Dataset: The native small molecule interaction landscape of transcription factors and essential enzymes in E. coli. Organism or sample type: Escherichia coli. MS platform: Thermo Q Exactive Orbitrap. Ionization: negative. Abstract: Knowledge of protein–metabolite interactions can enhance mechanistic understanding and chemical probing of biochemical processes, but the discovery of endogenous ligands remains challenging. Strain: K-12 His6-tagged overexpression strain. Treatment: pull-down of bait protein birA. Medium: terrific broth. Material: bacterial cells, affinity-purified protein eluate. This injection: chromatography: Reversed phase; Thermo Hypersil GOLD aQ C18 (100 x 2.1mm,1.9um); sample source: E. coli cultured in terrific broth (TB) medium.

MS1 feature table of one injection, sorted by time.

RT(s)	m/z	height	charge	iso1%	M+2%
280	135.047	1.6e4	-	-	-
280	463.255	1.3e4	-	-	-
281	257.175	2.0e4	-	-	-
281	281.139	1.5e4	-	-	-
281	157.013	1.3e4	-	-	-
282	169.016	2.4e4	-	-	-
282	215.164	2.0e4	-	-	-
282	193.050	1.5e4	-	-	-
282	343.139	1.4e4	-	-	-
284	165.058	1.0e5	-	-	-
284	173.117	3.9e4	-	-	-
284	165.091	1.8e4	-	-	-
284	283.191	1.7e4	-	-	-
284	1381.967	1.6e4	-	-	-
284	137.096	1.5e4	-	-	-
284	247.170	1.4e4	-	-	-
284	149.079	1.3e4	-	-	-
285	270.215	1.4e4	-	-	-
285	158.943	1.3e4	-	-	-
286	182.008	3.6e4	-	-	-
286	167.107	1.7e4	-	-	-
286	285.170	1.3e4	-	-	-
286	209.154	1.3e4	-	-	-
289	311.150	1.6e4	-	-	-
290	196.061	3.3e4	-	-	-
290	285.207	2.6e4	-	-	-
291	194.939	4.7e4	-	-	-
291	247.082	2.4e4	-	-	-
291	186.981	2.1e4	-	-	-
291	143.914	1.9e4	-	-	-
291	197.902	1.8e4	-	-	-
291	210.040	1.6e4	-	-	-
291	158.992	1.6e4	-	-	-
291	118.941	1.5e4	-	-	-
291	194.988	1.5e4	-	-	-
293	275.150	1.6e4	-	-	-
293	245.139	1.5e4	-	-	-
293	300.018	1.3e4	-	-	-
294	285.098	1.7e4	-	-	-
294	137.096	1.5e4	-	-	-
